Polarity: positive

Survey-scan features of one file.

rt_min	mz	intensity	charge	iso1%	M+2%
0.07	231.907	5.5e3	-	-	-
0.09	273.955	1.4e4	-	-	-
0.10	232.930	6.2e3	-	-	-
0.11	147.035	3.6e3	-	-	-
0.14	220.023	6.5e3	-	-	-
0.15	273.958	1.3e4	-	-	-
0.18	231.910	5.7e3	-	-	-
0.18	230.889	3.8e3	-	-	-
0.19	145.003	3.9e3	-	-	-
0.19	271.916	3.7e3	-	-	-
0.20	130.016	3.8e3	-	-	-
0.20	241.979	3.7e3	-	-	-
0.22	231.907	5.3e3	-	-	-
0.22	274.968	3.9e3	-	-	-
0.23	216.086	3.5e3	-	-	-
0.23	218.977	4.5e3	-	-	-
0.23	220.166	4.5e3	1	18	-
0.24	274.965	3.7e3	-	-	-
0.25	231.910	5.4e3	-	-	-
0.25	202.017	3.6e3	-	-	-
0.26	272.936	5.6e3	-	-	-
0.26	295.122	2.7e4	1	14	59
0.26	305.151	1.4e4	-	-	-
0.26	301.115	6.5e3	-	-	-
0.26	303.113	5.5e3	-	-	-
0.26	322.142	4.8e3	-	-	-
0.27	293.121	7.9e3	1	14	-
0.27	185.023	5.8e3	-	-	-
0.27	236.999	4.2e3	-	-	-
0.30	305.150	2.0e4	-	-	-
0.30	261.140	4.1e3	-	-	-
0.30	271.916	3.7e3	-	-	-
0.30	208.086	3.7e3	-	-	-
0.30	273.955	1.9e4	-	-	-
0.30	259.143	1.1e4	-	-	-
0.30	274.968	8.5e3	-	-	-
0.30	307.147	7.4e3	-	-	-
0.30	275.987	6.0e3	-	-	-
0.30	215.224	6.0e3	-	-	-
0.30	186.035	4.3e3	-	-	-
0.30	204.045	4.3e3	-	-	-
0.31	151.035	3.0e4	-	-	-
0.31	82.013	3.0e4	-	-	-
0.31	187.057	2.4e4	1	18	15
0.31	169.046	1.7e4	-	-	-
0.31	146.030	1.4e4	-	-	-
0.31	323.093	9.1e3	-	-	-
0.31	126.994	8.4e3	-	-	-
0.31	232.927	7.4e3	-	-	-
0.31	300.079	7.1e3	-	-	-
0.31	341.105	6.7e3	-	-	-
0.31	168.566	6.7e3	-	-	-
0.31	168.025	6.1e3	-	-	-
0.31	239.035	4.9e3	-	-	-
0.31	159.559	4.9e3	-	-	-
0.31	152.036	4.9e3	-	-	-
0.31	230.889	4.3e3	-	-	-
0.31	171.151	7.4e3	-	-	-
0.31	126.101	6.9e3	-	-	-
0.31	73.531	6.6e3	-	-	-
0.31	153.033	4.6e3	-	-	-
0.31	83.014	4.6e3	-	-	-
0.32	147.113	2.9e4	-	-	-
0.32	84.080	1.3e4	-	-	-
0.32	299.041	9.3e3	-	-	-
0.32	109.074	6.7e3	-	-	-
0.32	389.024	2.1e4	-	-	-
0.32	404.997	2.0e4	-	-	-
0.32	408.923	5.8e3	-	-	-
0.32	560.874	4.6e3	-	-	-
0.32	185.114	4.4e3	-	-	-
0.33	440.875	2.4e4	-	-	-
0.33	327.055	2.3e4	-	-	-
0.33	562.970	2.3e4	-	-	-
0.33	546.995	1.8e4	-	-	-
0.33	336.845	1.7e4	-	-	-
0.33	494.981	1.2e4	-	-	-
0.33	236.907	1.2e4	-	-	-
0.33	508.864	1.1e4	-	-	-
0.33	524.838	1.1e4	-	-	-
0.33	644.839	1.1e4	-	-	-
0.33	576.852	1.0e4	-	-	-
0.33	356.908	7.9e3	-	-	-
0.33	712.826	7.1e3	-	-	-
0.33	492.890	6.9e3	-	-	-
0.33	472.823	6.5e3	-	-	-
0.33	540.814	6.0e3	-	-	-
0.33	177.061	4.7e3	-	-	-
0.33	193.035	4.4e3	-	-	-
0.33	514.882	2.9e4	-	-	-
0.33	562.804	2.9e4	-	-	-
0.33	326.889	2.7e4	-	-	-
0.33	818.783	2.7e4	-	-	-
0.33	582.871	2.6e4	-	-	-
0.33	342.862	2.5e4	-	-	-
0.33	698.782	2.4e4	-	-	-
0.33	480.839	2.3e4	-	-	-
0.33	106.950	2.3e4	-	-	-
0.33	260.899	2.3e4	-	-	-
0.33	834.758	2.3e4	-	-	-
0.33	430.919	1.9e4	-	-	-
0.33	124.922	1.8e4	-	-	-
0.33	902.746	1.7e4	-	-	-
0.33	886.771	1.6e4	-	-	-
0.33	718.846	1.5e4	-	-	-
0.33	412.851	1.5e4	-	-	-
0.33	578.946	1.4e4	-	-	-
0.33	396.877	1.3e4	-	-	-
0.33	870.796	1.2e4	-	-	-
0.33	310.915	1.2e4	-	-	-
0.33	200.041	1.2e4	-	-	-
0.33	616.818	1.1e4	-	-	-
0.33	192.910	1.0e4	-	-	-
0.33	188.176	9.2e3	-	-	-
0.33	374.975	9.0e3	-	-	-
0.33	786.834	8.4e3	-	-	-
0.33	768.770	7.0e3	-	-	-
0.33	189.161	6.8e3	-	-	-
0.33	630.959	6.6e3	-	-	-
0.33	90.976	6.5e3	-	-	-
0.33	646.935	6.0e3	-	-	-
0.33	351.993	5.6e3	-	-	-
0.33	448.893	5.5e3	-	-	-
0.33	367.967	5.1e3	-	-	-
0.33	361.001	4.6e3	-	-	-
0.33	178.058	4.1e3	-	-	-
0.34	216.014	2.2e4	-	-	-
0.34	208.885	1.3e4	-	-	-
0.34	512.790	4.5e3	-	-	-
0.34	239.921	3.1e4	-	-	-
0.34	212.853	2.1e4	-	-	-
0.34	207.973	1.5e4	-	-	-
0.34	213.075	6.6e3	-	-	-
0.35	164.930	2.5e4	-	-	-
0.35	203.932	7.2e3	-	-	-
0.35	198.875	6.2e3	-	-	-
0.35	217.937	3.6e3	-	-	-
0.35	137.071	2.1e4	-	-	-
0.35	185.960	2.0e4	-	-	-
0.35	110.070	1.9e4	-	-	-
0.35	263.015	1.5e4	-	-	-
0.35	381.083	1.3e4	1	15	11
0.35	348.965	1.3e4	-	-	-
0.35	189.134	8.6e3	-	-	-
0.35	399.146	7.3e3	-	-	-
0.35	353.054	7.0e3	-	-	-
0.35	326.016	6.4e3	-	-	-
0.35	724.810	5.6e3	-	-	-
0.35	457.859	4.7e3	-	-	-
0.35	142.948	3.7e3	-	-	-
0.35	140.067	3.6e3	-	-	-
0.36	305.920	1.6e4	-	-	-
0.36	291.131	1.2e4	-	-	-
0.36	398.841	8.6e3	-	-	-
0.36	192.025	7.0e3	-	-	-
0.36	298.995	6.7e3	-	-	-
0.36	561.817	6.7e3	-	-	-
0.36	545.844	6.4e3	-	-	-
0.36	414.817	6.4e3	-	-	-
0.36	320.976	5.6e3	-	-	-
0.36	305.002	4.9e3	-	-	-
0.36	681.780	4.5e3	-	-	-
0.36	419.867	4.5e3	-	-	-
0.36	382.869	3.9e3	-	-	-
0.36	534.777	3.5e3	-	-	-
0.36	84.042	1.7e4	-	-	-
0.36	126.022	1.7e4	-	-	-
0.36	283.020	1.6e4	-	-	-
0.36	365.108	1.6e4	-	-	-
0.36	489.120	1.5e4	-	-	-
0.36	511.101	1.1e4	-	-	-
0.36	235.166	1.0e4	-	-	-
0.36	278.884	6.7e3	-	-	-
0.36	235.021	4.7e3	-	-	-
0.36	539.828	3.6e3	-	-	-
0.36	103.038	3.5e3	-	-	-
0.37	80.972	9.1e3	-	-	-
0.37	283.985	5.0e3	-	-	-
0.37	114.065	2.0e4	-	-	-
0.37	129.065	1.6e4	-	-	-
0.37	479.099	7.6e3	-	-	-
0.37	495.070	6.8e3	-	-	-
0.37	517.055	6.8e3	-	-	-
0.37	625.945	4.5e3	-	-	-
0.37	730.249	4.5e3	-	-	-
0.37	154.056	4.0e3	-	-	-
0.38	386.028	1.9e4	1	8	13
0.38	490.014	1.7e4	1	12	-
0.38	132.345	1.5e4	-	-	-
0.38	138.055	1.5e4	-	-	-
0.38	679.157	1.3e4	-	-	-
0.38	474.037	9.7e3	-	-	-
0.38	505.987	9.6e3	-	-	-
0.38	171.149	9.3e3	-	-	-
0.38	663.190	9.2e3	-	-	-
0.38	587.984	8.6e3	-	-	-
0.38	197.044	8.5e3	-	-	-
0.38	167.033	8.1e3	-	-	-
0.38	701.148	7.6e3	-	-	-
0.38	232.082	7.5e3	-	-	-
0.38	568.190	6.3e3	-	-	-
0.38	609.976	5.4e3	-	-	-
0.38	527.165	5.4e3	-	-	-
0.38	179.034	5.0e3	-	-	-
0.38	452.048	4.5e3	-	-	-
0.38	485.156	4.3e3	-	-	-
0.38	584.170	4.0e3	-	-	-
0.38	543.138	3.7e3	-	-	-
0.38	799.115	3.6e3	-	-	-
0.38	157.060	3.6e3	-	-	-
0.38	468.022	1.7e4	-	-	-
0.38	544.020	1.4e4	1	11	-
0.38	256.083	1.3e4	-	-	-
0.38	260.053	1.2e4	-	-	-
0.38	657.172	1.1e4	-	-	-
0.38	483.997	1.1e4	-	-	-
0.38	228.981	7.9e3	-	-	-
0.38	603.957	7.6e3	-	-	-
0.38	406.136	7.6e3	-	-	-
0.38	566.001	5.6e3	-	-	-
0.38	430.062	5.6e3	-	-	-
0.38	245.080	5.4e3	-	-	-
0.38	422.108	5.3e3	-	-	-
0.38	324.057	4.9e3	-	-	-
0.38	581.973	3.9e3	-	-	-
0.38	723.914	3.5e3	-	-	-
0.39	446.042	2.8e4	-	-	-
0.39	186.107	1.7e4	-	-	-
0.39	330.061	1.1e4	1	12	-
0.39	517.266	1.0e4	1	26	-
0.39	174.111	4.8e3	-	-	-
0.39	362.013	4.6e3	-	-	-
0.39	223.524	4.2e3	-	-	-
0.39	358.023	3.9e3	-	-	-
0.39	353.095	3.8e3	-	-	-
0.40	188.128	2.9e4	1	16	-
0.40	136.061	1.9e4	-	-	-
0.40	176.127	1.7e4	-	-	-
0.40	112.050	1.4e4	-	-	-
0.40	327.071	1.3e4	1	13	-
0.40	277.103	1.3e4	-	-	-
0.40	346.044	7.9e3	-	-	-
0.40	152.056	7.7e3	-	-	-
0.40	121.037	7.3e3	-	-	-
0.40	170.063	6.9e3	-	-	-
0.40	297.177	5.2e3	-	-	-
0.40	306.049	3.8e3	-	-	-
0.40	123.053	3.5e3	-	-	-
0.40	172.133	1.9e4	-	-	-
0.40	275.936	1.5e4	-	-	-
0.40	192.159	1.1e4	-	-	-
0.40	234.908	9.7e3	-	-	-
0.40	332.889	9.1e3	-	-	-
0.40	252.916	4.2e3	-	-	-
0.40	394.068	4.1e3	1	39	-
0.40	370.840	3.8e3	-	-	-
0.41	299.155	1.5e4	1	18	-
0.41	192.032	1.5e4	-	-	-
0.41	145.049	6.2e3	-	-	-
0.41	207.989	5.6e3	-	-	-
0.41	254.011	4.3e3	-	-	-
0.41	368.935	4.1e3	-	-	-
0.41	256.892	3.8e3	-	-	-
0.41	207.985	5.5e3	-	-	-
0.41	256.889	3.9e3	-	-	-
0.41	131.929	3.5e3	-	-	-
0.42	161.980	1.4e4	1	16	24
0.42	193.930	1.3e4	1	9	-
0.42	270.955	1.3e4	-	-	-
0.42	204.996	5.5e3	-	-	-
0.42	154.942	4.1e3	-	-	-
0.43	316.996	9.3e3	-	-	-
0.43	229.155	7.7e3	-	-	-
0.45	195.968	2.7e4	-	-	-
0.45	218.983	1.7e4	-	-	-
0.45	203.222	4.8e3	-	-	-
0.45	185.115	3.7e3	-	-	-
0.45	179.991	6.6e3	-	-	-
0.45	130.525	4.3e3	-	-	-
0.46	223.965	6.0e3	-	-	-
0.46	233.915	3.7e3	-	-	-
0.46	266.892	3.5e3	-	-	-
0.47	172.975	6.5e3	-	-	-
0.48	139.531	4.1e3	-	-	-
0.48	151.036	4.0e3	-	-	-
0.48	353.091	3.7e3	2	32	-
0.49	353.097	3.5e3	2	34	-
0.49	128.950	1.7e4	-	-	-
0.50	112.005	3.9e3	-	-	-
0.51	159.027	6.4e3	-	-	-
0.51	156.041	1.2e4	-	-	-
0.51	214.918	7.9e3	-	-	-
0.51	123.040	4.3e3	-	-	-
0.52	192.032	1.2e4	-	-	-
0.52	146.027	1.2e4	-	-	-
0.52	159.969	6.6e3	-	-	-
0.52	160.985	3.7e3	-	-	-
0.52	88.953	2.7e4	-	-	-
0.52	77.038	1.9e4	-	-	-
0.52	273.955	1.1e4	-	-	-
0.52	167.012	4.7e3	-	-	-
0.53	136.062	1.8e4	-	-	-
0.53	160.133	1.4e4	1	8	-
0.53	277.103	9.6e3	-	-	-
0.53	154.991	4.8e3	-	-	-
0.53	188.128	4.7e3	-	-	-
0.53	202.039	7.5e3	-	-	-
0.53	140.067	6.2e3	-	-	-
0.53	274.093	5.8e3	-	-	-
0.54	196.987	1.8e4	-	-	-
0.54	181.008	4.3e3	-	-	-
0.54	112.050	1.9e4	-	-	-
0.54	327.067	1.8e4	1	10	-
0.54	121.039	1.6e4	-	-	-
0.54	186.113	1.2e4	-	-	-
0.54	368.991	8.7e3	-	-	-
0.54	331.044	7.9e3	-	-	-
0.54	376.935	6.3e3	-	-	-
0.54	189.125	5.0e3	-	-	-
0.54	346.036	4.3e3	-	-	-
0.54	244.078	4.2e3	-	-	-
0.55	172.134	9.4e3	-	-	-
0.55	192.159	8.4e3	-	-	-
0.55	324.058	7.4e3	-	-	-
0.55	236.070	2.2e4	-	-	-
0.55	119.019	1.5e4	-	-	-
0.55	233.981	1.2e4	-	-	-
0.55	218.049	7.5e3	-	-	-
0.55	210.984	6.5e3	-	-	-
0.55	260.043	6.4e3	-	-	-
0.55	353.013	4.7e3	-	-	-
0.56	170.012	2.9e4	-	-	-
0.56	110.976	2.9e4	-	-	-
0.56	128.986	2.3e4	-	-	-
0.56	309.049	2.2e4	1	9	-
0.56	136.025	2.1e4	-	-	-
0.56	278.054	1.2e4	-	-	-
0.56	173.013	9.6e3	-	-	-
0.56	316.989	9.4e3	-	-	-
0.56	154.036	8.5e3	-	-	-
0.56	244.971	7.4e3	-	-	-
0.56	183.008	5.3e3	-	-	-
0.56	146.997	4.7e3	-	-	-
0.56	252.988	4.6e3	-	-	-
0.56	293.071	4.6e3	-	-	-
0.56	185.029	4.4e3	-	-	-
0.56	315.023	4.3e3	-	-	-
0.56	180.547	4.1e3	-	-	-
0.56	301.013	3.7e3	-	-	-
0.56	188.024	2.8e4	-	-	-
0.56	346.997	2.0e4	-	-	-
0.56	393.001	6.9e3	-	-	-
0.56	206.032	6.0e3	-	-	-
0.56	174.003	4.8e3	-	-	-
0.56	365.007	4.5e3	-	-	-
0.56	180.542	3.8e3	-	-	-
0.57	145.133	1.0e4	-	-	-
0.57	158.505	6.2e3	-	-	-
0.57	354.940	5.2e3	-	-	-
0.57	247.057	4.5e3	-	-	-
0.57	167.511	4.4e3	-	-	-
0.57	285.981	4.2e3	-	-	-
0.57	302.967	8.8e3	-	-	-
0.57	96.045	4.2e3	-	-	-
0.58	135.028	3.8e3	-	-	-
0.59	265.023	3.0e4	-	-	-
0.59	324.045	7.2e3	-	-	-
0.59	206.025	4.9e3	-	-	-
0.59	216.017	3.6e3	-	-	-
0.60	272.970	2.7e4	-	-	-
0.60	193.003	2.1e4	-	-	-
0.60	237.989	1.8e4	-	-	-
0.60	409.000	1.5e4	1	11	-
0.60	295.064	1.2e4	1	15	-
0.60	311.030	1.1e4	1	14	-
0.60	160.030	9.9e3	-	-	-
0.60	156.021	7.3e3	2	17	-
0.60	236.970	7.2e3	-	-	-
0.60	401.059	4.0e3	-	-	-
0.60	292.002	3.9e3	-	-	-
0.60	288.027	3.9e3	-	-	-
0.60	110.035	2.7e4	-	-	-
0.60	205.021	1.8e4	-	-	-
0.60	357.036	1.4e4	1	24	-
0.60	374.025	1.3e4	-	-	-
0.60	117.518	8.6e3	-	-	-
0.60	120.019	6.7e3	-	-	-
0.60	108.513	6.5e3	-	-	-
0.60	239.009	5.6e3	-	-	-
0.60	94.040	4.2e3	-	-	-
0.61	88.001	3.9e3	-	-	-
0.63	166.072	5.2e3	-	-	-
0.63	258.943	6.8e3	-	-	-
0.63	298.040	6.2e3	-	-	-
0.63	218.983	5.5e3	-	-	-
0.64	229.155	1.2e4	-	-	-
0.65	128.951	1.9e4	-	-	-
0.65	156.043	6.6e3	-	-	-
0.65	112.978	4.5e3	-	-	-
0.65	218.980	5.4e3	-	-	-
